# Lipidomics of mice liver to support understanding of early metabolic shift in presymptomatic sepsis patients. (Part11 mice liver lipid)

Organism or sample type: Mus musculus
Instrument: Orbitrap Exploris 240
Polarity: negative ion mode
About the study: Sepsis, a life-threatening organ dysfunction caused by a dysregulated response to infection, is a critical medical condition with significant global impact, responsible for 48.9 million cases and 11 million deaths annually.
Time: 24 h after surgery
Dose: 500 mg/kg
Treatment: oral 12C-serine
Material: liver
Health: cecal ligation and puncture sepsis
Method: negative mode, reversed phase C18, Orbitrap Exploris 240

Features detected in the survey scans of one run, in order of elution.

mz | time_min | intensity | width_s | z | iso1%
203.082 | 5.21 | 7.1e4 | 18 | - | -
1028.507 | 5.22 | 8.1e4 | 8 | - | -
257.955 | 5.22 | 5.4e4 | 26 | - | -
960.518 | 5.23 | 1.9e5 | 7 | 1 | 66
1012.464 | 5.23 | 7.0e4 | 5 | 1 | 69
1080.451 | 5.23 | 5.0e4 | 5 | - | -
842.543 | 5.23 | 4.9e4 | 5 | - | -
1022.490 | 5.24 | 2.1e5 | 6 | 1 | 67
239.949 | 5.24 | 1.3e5 | 6 | - | -
876.506 | 5.24 | 1.0e5 | 6 | 1 | 72
1084.460 | 5.24 | 8.5e4 | 7 | 1 | 40
342.051 | 5.24 | 8.3e4 | 12 | - | -
303.939 | 5.24 | 7.4e4 | 62 | - | -
908.503 | 5.24 | 5.9e4 | 7 | - | -
976.490 | 5.24 | 5.7e4 | 9 | 1 | 70
318.937 | 5.24 | 5.6e4 | 7 | - | -
362.934 | 5.24 | 5.4e4 | 7 | - | -
782.534 | 5.24 | 5.3e4 | 6 | - | -
814.515 | 5.25 | 2.6e5 | 7 | 1 | 47
229.921 | 5.25 | 1.3e5 | 16 | - | -
1090.477 | 5.25 | 1.3e5 | 5 | 1 | 56
882.501 | 5.25 | 1.1e5 | 4 | 1 | 52
1152.447 | 5.25 | 9.4e4 | 5 | 1 | 35
909.515 | 5.25 | 7.7e4 | 5 | - | -
938.525 | 5.25 | 7.6e4 | 4 | 1 | 63
203.074 | 5.25 | 7.1e4 | 24 | - | -
944.480 | 5.25 | 6.7e4 | 7 | 1 | 58
543.224 | 5.25 | 5.3e4 | 14 | - | -
958.525 | 5.25 | 5.3e4 | 5 | - | -
226.966 | 5.26 | 9.9e4 | 125 | - | -
841.533 | 5.26 | 7.7e4 | 6 | - | -
986.519 | 5.26 | 5.7e4 | 7 | - | -
218.817 | 5.27 | 7.3e4 | 32 | - | -
299.866 | 5.27 | 5.6e4 | 64 | - | -
252.927 | 5.27 | 5.3e4 | 32 | - | -
205.840 | 5.28 | 2.7e5 | 88 | - | -
588.467 | 5.28 | 2.2e5 | 6 | 1 | 35
710.476 | 5.28 | 1.7e5 | 6 | 1 | 44
209.834 | 5.28 | 1.2e5 | 29 | - | -
212.911 | 5.28 | 1.1e5 | 7 | - | -
365.884 | 5.28 | 6.5e4 | 12 | - | -
225.798 | 5.28 | 6.3e4 | 8 | - | -
366.911 | 5.29 | 5.2e4 | 17 | - | -
297.003 | 5.29 | 5.1e4 | 11 | - | -
745.549 | 5.30 | 1.6e5 | 7 | 1 | 47
958.436 | 5.30 | 1.5e5 | 6 | 1 | 48
246.965 | 5.30 | 5.8e4 | 17 | - | -
901.475 | 5.30 | 5.8e4 | 6 | 1 | 49
566.284 | 5.30 | 4.9e4 | 29 | - | -
255.822 | 5.32 | 1.5e5 | 119 | - | -
907.537 | 5.32 | 1.3e5 | 6 | 1 | 64
896.467 | 5.32 | 1.2e5 | 7 | 1 | 67
979.505 | 5.32 | 8.2e4 | 5 | - | -
1026.426 | 5.32 | 7.2e4 | 7 | 1 | 60
922.468 | 5.32 | 5.5e4 | 6 | - | -
964.455 | 5.32 | 5.2e4 | 7 | - | -
916.531 | 5.33 | 2.5e5 | 7 | 1 | 55
890.449 | 5.33 | 2.4e5 | 6 | 1 | 47
839.508 | 5.33 | 1.2e5 | 6 | 1 | 63
838.516 | 5.33 | 1.0e5 | 7 | - | -
984.519 | 5.33 | 8.2e4 | 6 | 1 | 57
841.481 | 5.33 | 6.3e4 | 5 | - | -
926.446 | 5.33 | 5.7e4 | 7 | - | -
904.464 | 5.33 | 5.4e4 | 4 | - | -
1088.396 | 5.33 | 5.0e4 | 5 | - | -
900.507 | 5.33 | 5.0e4 | 7 | - | -
874.477 | 5.34 | 5.7e4 | 6 | - | -
906.503 | 5.34 | 5.1e4 | 5 | - | -
978.502 | 5.35 | 1.2e5 | 7 | - | -
1046.490 | 5.35 | 8.5e4 | 8 | 1 | 79
834.508 | 5.35 | 7.1e4 | 7 | 1 | 69
966.548 | 5.35 | 5.0e4 | 6 | 1 | 72
778.503 | 5.38 | 7.0e4 | 5 | 1 | 45
207.837 | 5.41 | 2.8e5 | 87 | - | -
259.816 | 5.48 | 6.6e4 | 116 | - | -
798.528 | 5.49 | 2.4e5 | 7 | - | -
915.476 | 5.49 | 1.8e5 | 6 | 1 | 58
995.472 | 5.49 | 5.9e4 | 5 | - | -
1123.449 | 5.50 | 1.8e5 | 5 | 1 | 48
955.485 | 5.50 | 1.8e5 | 5 | 1 | 48
1139.418 | 5.50 | 1.3e5 | 5 | 1 | 45
941.479 | 5.50 | 1.3e5 | 5 | - | -
942.491 | 5.50 | 1.2e5 | 5 | 1 | 42
1191.435 | 5.50 | 1.2e5 | 5 | 1 | 56
1061.479 | 5.50 | 1.1e5 | 5 | 1 | 66
1207.404 | 5.50 | 8.1e4 | 6 | 1 | 69
971.497 | 5.50 | 7.6e4 | 6 | 1 | 75
710.476 | 5.50 | 7.2e4 | 7 | - | -
999.446 | 5.50 | 7.2e4 | 6 | - | -
945.491 | 5.50 | 6.3e4 | 5 | - | -
1117.433 | 5.50 | 6.2e4 | 5 | - | -
957.440 | 5.50 | 6.0e4 | 7 | - | -
248.849 | 5.50 | 5.4e4 | 8 | - | -
1067.429 | 5.50 | 5.3e4 | 5 | - | -
973.487 | 5.51 | 2.1e5 | 6 | 1 | 54
977.463 | 5.51 | 1.5e5 | 6 | 1 | 50
1071.431 | 5.51 | 1.1e5 | 6 | 1 | 70
734.477 | 5.51 | 1.1e5 | 7 | 1 | 51
983.462 | 5.51 | 8.1e4 | 6 | 1 | 68
1009.466 | 5.51 | 8.0e4 | 6 | 1 | 67
1129.398 | 5.51 | 6.4e4 | 7 | 1 | 60
1045.435 | 5.51 | 6.3e4 | 6 | 1 | 66
960.444 | 5.51 | 5.1e4 | 5 | - | -
1061.415 | 5.51 | 4.9e4 | 5 | - | -
799.532 | 5.52 | 1.1e5 | 6 | 1 | 35
1077.449 | 5.52 | 5.2e4 | 6 | - | -
996.474 | 5.52 | 5.0e4 | 7 | - | -
812.544 | 5.58 | 1.2e5 | 7 | - | -
228.846 | 5.58 | 8.4e4 | 4 | - | -
297.869 | 5.58 | 5.6e4 | 30 | - | -
616.224 | 5.58 | 5.0e4 | 7 | - | -
230.843 | 5.58 | 5.0e4 | 8 | - | -
834.464 | 5.59 | 6.2e4 | 10 | - | -
856.439 | 5.59 | 5.5e4 | 5 | - | -
934.436 | 5.60 | 1.4e5 | 10 | - | -
872.467 | 5.60 | 1.1e5 | 12 | 1 | 52
794.450 | 5.60 | 6.7e4 | 6 | - | -
866.450 | 5.61 | 2.1e5 | 11 | 1 | 52
602.482 | 5.61 | 1.0e5 | 7 | - | -
813.547 | 5.61 | 5.3e4 | 8 | - | -
1140.493 | 5.62 | 9.9e4 | 5 | - | -
1002.433 | 5.62 | 5.8e4 | 14 | - | -
257.819 | 5.63 | 1.6e5 | 116 | - | -
1134.477 | 5.63 | 6.4e4 | 7 | - | -
891.549 | 5.63 | 5.1e4 | 5 | - | -
948.504 | 5.63 | 5.1e4 | 4 | - | -
1004.520 | 5.64 | 2.2e5 | 7 | 1 | 64
864.531 | 5.64 | 1.6e5 | 7 | 1 | 71
492.109 | 5.64 | 1.2e5 | 47 | - | -
348.984 | 5.64 | 7.3e4 | 11 | - | -
988.539 | 5.64 | 5.6e4 | 11 | - | -
850.478 | 5.64 | 5.1e4 | 11 | - | -
1010.535 | 5.66 | 1.8e5 | 5 | 1 | 57
1072.506 | 5.66 | 1.6e5 | 7 | 1 | 76
932.519 | 5.66 | 9.5e4 | 7 | 1 | 59
222.028 | 5.66 | 7.6e4 | 8 | - | -
313.968 | 5.66 | 6.9e4 | 12 | - | -
258.952 | 5.66 | 6.7e4 | 11 | - | -
959.529 | 5.66 | 5.8e4 | 7 | - | -
818.554 | 5.67 | 1.8e5 | 6 | 1 | 50
502.137 | 5.67 | 1.8e5 | 26 | 1 | 29
1019.507 | 5.67 | 1.7e5 | 7 | 1 | 75
512.166 | 5.67 | 1.2e5 | 13 | 1 | 24
941.492 | 5.67 | 9.6e4 | 5 | - | -
203.074 | 5.67 | 9.3e4 | 9 | - | -
935.441 | 5.67 | 8.1e4 | 11 | - | -
967.495 | 5.67 | 6.3e4 | 5 | - | -
1165.432 | 5.67 | 6.3e4 | 5 | - | -
971.503 | 5.67 | 5.2e4 | 7 | - | -
203.087 | 5.68 | 1.9e5 | 10 | - | -
201.071 | 5.68 | 1.0e5 | 8 | - | -
1149.464 | 5.68 | 8.3e4 | 8 | - | -
1003.481 | 5.68 | 8.2e4 | 5 | - | -
981.502 | 5.68 | 8.2e4 | 6 | - | -
300.013 | 5.68 | 6.2e4 | 7 | - | -
324.942 | 5.68 | 6.2e4 | 11 | - | -
963.476 | 5.69 | 2.5e5 | 5 | 1 | 47
1081.478 | 5.69 | 1.7e5 | 7 | 1 | 82
306.937 | 5.69 | 1.6e5 | 11 | - | -
491.359 | 5.69 | 1.4e5 | 7 | 1 | 41
1031.464 | 5.69 | 1.2e5 | 6 | 1 | 51
1022.491 | 5.69 | 1.1e5 | 8 | 1 | 55
999.503 | 5.69 | 1.1e5 | 7 | 1 | 97
543.224 | 5.69 | 1.0e5 | 6 | - | -
960.521 | 5.69 | 9.5e4 | 7 | - | -
820.452 | 5.69 | 6.3e4 | 11 | - | -
1090.479 | 5.69 | 6.2e4 | 7 | - | -
958.522 | 5.69 | 5.7e4 | 7 | - | -
922.468 | 5.69 | 5.3e4 | 5 | - | -
219.950 | 5.69 | 5.1e4 | 39 | - | -
890.450 | 5.70 | 2.1e5 | 7 | 1 | 52
958.437 | 5.70 | 1.3e5 | 7 | 1 | 39
969.492 | 5.70 | 1.2e5 | 7 | - | -
494.106 | 5.70 | 1.0e5 | 49 | 1 | 24
1099.448 | 5.70 | 6.8e4 | 5 | 1 | 48
858.462 | 5.70 | 5.8e4 | 6 | - | -
1020.409 | 5.70 | 5.5e4 | 7 | - | -
291.200 | 5.70 | 5.4e4 | 9 | - | -
227.494 | 5.70 | 4.9e4 | 7 | - | -
892.530 | 5.71 | 2.2e5 | 6 | 1 | 57
954.502 | 5.71 | 1.3e5 | 5 | 1 | 47
896.467 | 5.71 | 1.1e5 | 7 | 1 | 49
949.487 | 5.71 | 8.6e4 | 5 | 1 | 59
223.839 | 5.71 | 8.3e4 | 28 | - | -
814.514 | 5.71 | 7.3e4 | 7 | 1 | 72
566.284 | 5.71 | 6.6e4 | 5 | - | -
931.486 | 5.71 | 5.4e4 | 5 | - | -
810.507 | 5.72 | 2.6e5 | 7 | 1 | 51
465.247 | 5.72 | 1.0e5 | 12 | - | -
764.499 | 5.72 | 8.8e4 | 5 | - | -
797.533 | 5.72 | 6.3e4 | 5 | - | -
818.450 | 5.72 | 6.3e4 | 6 | - | -
467.190 | 5.72 | 5.4e4 | 12 | - | -
910.503 | 5.72 | 5.3e4 | 7 | - | -
904.487 | 5.73 | 7.6e4 | 5 | - | -
972.473 | 5.73 | 6.4e4 | 9 | 1 | 67
842.515 | 5.74 | 1.2e5 | 8 | 1 | 75
909.550 | 5.74 | 5.1e4 | 6 | - | -
498.848 | 5.78 | 5.0e4 | 14 | - | -
809.516 | 5.79 | 1.4e5 | 11 | - | -
205.840 | 5.80 | 2.1e5 | 34 | - | -
200.859 | 5.80 | 1.1e5 | 3 | - | -
218.817 | 5.80 | 5.1e4 | 9 | - | -
733.549 | 5.82 | 2.5e5 | 8 | 1 | 43
644.850 | 5.82 | 5.0e4 | 9 | - | -
242.898 | 5.83 | 5.3e4 | 9 | - | -
297.869 | 5.84 | 4.9e4 | 12 | - | -
1058.480 | 5.85 | 5.2e4 | 6 | - | -
995.508 | 5.86 | 8.0e4 | 7 | 1 | 79
368.889 | 5.86 | 5.3e4 | 21 | - | -
1013.489 | 5.86 | 4.9e4 | 5 | - | -
927.522 | 5.88 | 2.6e5 | 6 | 1 | 52
885.540 | 5.88 | 1.1e5 | 6 | - | -
917.492 | 5.88 | 6.0e4 | 5 | - | -
957.501 | 5.88 | 5.1e4 | 4 | - | -
1057.477 | 5.89 | 9.7e4 | 7 | - | -
951.523 | 5.89 | 7.3e4 | 7 | - | -
710.477 | 5.89 | 6.3e4 | 8 | - | -
765.515 | 5.89 | 5.8e4 | 13 | - | -
758.497 | 5.90 | 2.6e5 | 7 | 1 | 48
989.491 | 5.90 | 1.5e5 | 6 | 1 | 47
904.532 | 5.90 | 5.1e4 | 3 | - | -
769.502 | 5.91 | 6.9e4 | 6 | - | -
254.957 | 5.92 | 2.1e5 | 42 | - | -
203.074 | 5.92 | 9.3e4 | 17 | - | -
347.020 | 5.92 | 7.1e4 | 17 | - | -
467.190 | 5.92 | 6.8e4 | 16 | - | -
231.871 | 5.92 | 6.8e4 | 8 | - | -
987.476 | 5.92 | 6.1e4 | 14 | - | -
1044.483 | 5.92 | 5.8e4 | 14 | - | -
937.466 | 5.92 | 5.1e4 | 14 | - | -
227.495 | 5.92 | 5.0e4 | 14 | - | -
1258.405 | 5.92 | 4.9e4 | 8 | - | -
1128.447 | 5.93 | 1.7e5 | 6 | - | -
512.166 | 5.93 | 1.3e5 | 16 | 1 | 33
926.489 | 5.93 | 1.1e5 | 8 | - | -
1059.458 | 5.93 | 7.6e4 | 6 | - | -
991.470 | 5.93 | 7.5e4 | 6 | - | -
318.023 | 5.93 | 7.3e4 | 16 | - | -
417.207 | 5.93 | 6.0e4 | 14 | - | -
318.937 | 5.93 | 5.8e4 | 17 | - | -
1140.416 | 5.93 | 5.3e4 | 8 | 1 | 112
858.502 | 5.94 | 2.3e5 | 8 | - | -
607.328 | 5.94 | 2.2e5 | 43 | - | -
1066.477 | 5.94 | 2.2e5 | 11 | 1 | 65
203.087 | 5.94 | 1.9e5 | 13 | - | -
914.524 | 5.94 | 1.7e5 | 8 | 1 | 62
988.462 | 5.94 | 1.5e5 | 7 | - | -
1004.508 | 5.94 | 1.4e5 | 6 | 1 | 77
565.281 | 5.94 | 1.3e5 | 33 | - | -
952.490 | 5.94 | 1.1e5 | 8 | 1 | 66
1014.463 | 5.94 | 9.2e4 | 7 | 1 | 85
1196.436 | 5.94 | 8.6e4 | 12 | 1 | 72
201.071 | 5.94 | 7.6e4 | 16 | - | -
1190.419 | 5.94 | 6.5e4 | 11 | - | -
1072.428 | 5.94 | 6.1e4 | 6 | 1 | 99
1020.482 | 5.94 | 5.4e4 | 9 | - | -
284.950 | 5.94 | 5.4e4 | 10 | - | -
817.534 | 5.95 | 1.9e5 | 8 | 1 | 58
1060.460 | 5.95 | 1.8e5 | 8 | 1 | 56
920.480 | 5.95 | 1.5e5 | 11 | 1 | 55
885.512 | 5.95 | 1.3e5 | 4 | 1 | 42
934.522 | 5.95 | 1.2e5 | 13 | - | -
1056.450 | 5.95 | 1.2e5 | 7 | 1 | 42
1134.466 | 5.95 | 1.0e5 | 14 | 1 | 72
962.520 | 5.95 | 1.0e5 | 10 | 1 | 59
535.288 | 5.95 | 8.6e4 | 18 | - | -
212.946 | 5.95 | 8.5e4 | 12 | - | -
942.472 | 5.95 | 7.9e4 | 9 | - | -
874.479 | 5.95 | 7.7e4 | 5 | - | -
1004.443 | 5.95 | 7.7e4 | 10 | 1 | 65
1030.506 | 5.95 | 7.2e4 | 7 | 1 | 52
1098.495 | 5.95 | 6.3e4 | 7 | - | -
848.473 | 5.95 | 5.8e4 | 6 | - | -
730.501 | 5.95 | 5.3e4 | 4 | - | -
248.981 | 5.95 | 5.2e4 | 8 | - | -
1078.438 | 5.95 | 4.9e4 | 6 | 1 | 82
249.978 | 5.96 | 2.5e5 | 3 | 1 | 20
225.897 | 5.96 | 2.1e5 | 3 | - | -
936.458 | 5.96 | 8.1e4 | 10 | - | -
949.478 | 5.96 | 7.5e4 | 8 | 1 | 94
948.479 | 5.96 | 7.3e4 | 13 | - | -
205.988 | 5.96 | 6.2e4 | 6 | - | -
1118.421 | 5.96 | 6.1e4 | 6 | - | -
307.937 | 5.96 | 5.6e4 | 5 | - | -
1127.448 | 5.96 | 5.3e4 | 5 | - | -
813.522 | 5.96 | 5.0e4 | 6 | - | -
990.464 | 5.97 | 8.0e4 | 12 | - | -
1129.451 | 5.97 | 8.0e4 | 10 | 1 | 74
860.498 | 5.97 | 7.0e4 | 6 | 1 | 53
295.043 | 5.97 | 6.7e4 | 36 | - | -
1082.450 | 5.97 | 5.9e4 | 13 | 1 | 82
440.910 | 5.97 | 5.0e4 | 20 | - | -
804.556 | 5.98 | 8.1e4 | 8 | - | -
938.525 | 5.98 | 7.0e4 | 15 | - | -
260.932 | 5.99 | 5.8e4 | 13 | - | -
297.003 | 6.00 | 6.6e4 | 18 | - | -
1117.496 | 6.00 | 5.4e4 | 10 | - | -
1264.424 | 6.00 | 5.2e4 | 14 | - | -
762.506 | 6.02 | 1.3e5 | 8 | 1 | 64
1084.457 | 6.03 | 6.4e4 | 12 | - | -
916.465 | 6.04 | 2.4e5 | 7 | 1 | 60
1048.504 | 6.04 | 1.9e5 | 7 | 1 | 58
922.481 | 6.04 | 1.6e5 | 9 | 1 | 45
900.575 | 6.04 | 1.2e5 | 7 | 1 | 55
954.505 | 6.04 | 1.1e5 | 9 | 1 | 64
1022.491 | 6.04 | 1.0e5 | 6 | - | -
902.524 | 6.04 | 9.8e4 | 8 | 1 | 55
867.549 | 6.04 | 7.1e4 | 8 | - | -
844.465 | 6.04 | 7.1e4 | 8 | 1 | 55
1052.438 | 6.04 | 6.3e4 | 10 | 1 | 70
1178.462 | 6.04 | 5.9e4 | 7 | - | -
970.490 | 6.04 | 5.7e4 | 7 | 1 | 77
1046.422 | 6.04 | 5.6e4 | 9 | 1 | 73
912.452 | 6.04 | 5.1e4 | 5 | - | -
602.482 | 6.05 | 2.3e5 | 6 | 1 | 34
840.530 | 6.05 | 1.8e5 | 7 | 1 | 65
984.452 | 6.05 | 1.6e5 | 7 | 1 | 59
491.359 | 6.05 | 1.3e5 | 15 | 1 | 38
828.562 | 6.05 | 1.3e5 | 7 | 1 | 47
908.516 | 6.05 | 1.2e5 | 7 | 1 | 56
935.528 | 6.05 | 7.2e4 | 14 | - | -
814.516 | 6.05 | 6.8e4 | 6 | 1 | 56
507.294 | 6.05 | 6.3e4 | 18 | - | -
964.539 | 6.05 | 6.2e4 | 8 | 1 | 74
870.469 | 6.05 | 6.0e4 | 7 | 1 | 73
777.507 | 6.05 | 5.7e4 | 7 | - | -
1054.521 | 6.05 | 5.7e4 | 6 | 1 | 77
1002.505 | 6.05 | 5.2e4 | 11 | - | -
960.519 | 6.05 | 4.9e4 | 7 | - | -
892.530 | 6.06 | 1.8e5 | 7 | 1 | 54
1116.491 | 6.06 | 9.2e4 | 9 | - | -
241.946 | 6.06 | 6.3e4 | 9 | - | -
1110.474 | 6.06 | 5.4e4 | 8 | - | -
906.450 | 6.06 | 5.3e4 | 7 | - | -
1114.409 | 6.06 | 5.2e4 | 8 | 1 | 64
862.560 | 6.07 | 1.6e5 | 9 | 1 | 62
271.921 | 6.07 | 9.2e4 | 18 | - | -
709.481 | 6.07 | 7.7e4 | 12 | - | -
778.508 | 6.07 | 5.4e4 | 6 | - | -
986.533 | 6.08 | 1.6e5 | 7 | 1 | 62
982.517 | 6.08 | 1.0e5 | 14 | - | -
543.224 | 6.08 | 7.8e4 | 14 | - | -
203.978 | 6.09 | 6.9e4 | 39 | - | -
804.479 | 6.10 | 2.7e5 | 7 | 1 | 46
820.513 | 6.10 | 1.3e5 | 7 | 1 | 48
934.437 | 6.10 | 1.1e5 | 7 | 1 | 58
866.450 | 6.11 | 1.6e5 | 7 | 1 | 46
782.534 | 6.11 | 5.9e4 | 5 | - | -
872.468 | 6.13 | 8.0e4 | 8 | 1 | 56
310.905 | 6.13 | 6.2e4 | 20 | - | -
608.246 | 6.13 | 5.2e4 | 6 | - | -
794.451 | 6.13 | 5.2e4 | 7 | 1 | 61
1002.426 | 6.13 | 5.1e4 | 7 | 1 | 70
927.522 | 6.14 | 6.6e4 | 7 | 1 | 39
876.575 | 6.15 | 1.7e5 | 8 | 1 | 49
686.476 | 6.15 | 1.3e5 | 6 | 1 | 36
813.488 | 6.15 | 5.5e4 | 7 | - | -
947.178 | 6.15 | 5.3e4 | 7 | - | -
948.179 | 6.15 | 5.1e4 | 5 | 1 | 72
828.481 | 6.16 | 6.4e4 | 8 | 1 | 62
242.898 | 6.16 | 5.6e4 | 14 | - | -
218.817 | 6.16 | 5.1e4 | 10 | - | -
228.846 | 6.19 | 5.7e4 | 15 | - | -
220.814 | 6.19 | 5.5e4 | 10 | - | -
303.939 | 6.24 | 5.7e4 | 18 | - | -
808.513 | 6.26 | 1.4e5 | 8 | 1 | 51
253.960 | 6.26 | 6.1e4 | 20 | - | -
228.960 | 6.27 | 2.4e5 | 47 | - | -
211.949 | 6.27 | 9.7e4 | 12 | - | -
222.985 | 6.27 | 8.8e4 | 13 | - | -
1222.450 | 6.27 | 7.1e4 | 10 | - | -
1031.463 | 6.27 | 5.2e4 | 10 | - | -
204.974 | 6.28 | 2.6e5 | 50 | - | -
952.504 | 6.28 | 1.7e5 | 8 | 1 | 38
1160.480 | 6.28 | 1.3e5 | 10 | 1 | 54
939.522 | 6.28 | 1.0e5 | 7 | - | -
753.541 | 6.28 | 1.0e5 | 7 | 1 | 31
271.921 | 6.28 | 8.9e4 | 22 | - | -
1082.465 | 6.28 | 8.9e4 | 8 | - | -
1085.472 | 6.28 | 8.4e4 | 8 | - | -
1013.492 | 6.28 | 7.1e4 | 6 | - | -
1020.492 | 6.28 | 7.1e4 | 8 | 1 | 48
972.492 | 6.28 | 6.7e4 | 9 | - | -
492.361 | 6.28 | 6.6e4 | 9 | - | -
1077.520 | 6.28 | 6.4e4 | 5 | - | -
366.911 | 6.28 | 6.2e4 | 17 | - | -
959.526 | 6.28 | 6.2e4 | 7 | - | -
1098.443 | 6.28 | 6.2e4 | 8 | 1 | 95
348.984 | 6.28 | 6.0e4 | 21 | - | -
1118.493 | 6.28 | 5.5e4 | 8 | - | -
1104.454 | 6.28 | 5.4e4 | 9 | 1 | 85
212.954 | 6.28 | 5.2e4 | 11 | - | -
1047.505 | 6.28 | 5.0e4 | 5 | - | -
522.195 | 6.28 | 4.9e4 | 9 | - | -
910.521 | 6.29 | 2.3e5 | 7 | 1 | 87
946.492 | 6.29 | 2.2e5 | 9 | 1 | 57
271.007 | 6.29 | 2.1e5 | 22 | - | -
1030.522 | 6.29 | 1.7e5 | 8 | - | -
1154.464 | 6.29 | 1.6e5 | 9 | 1 | 63
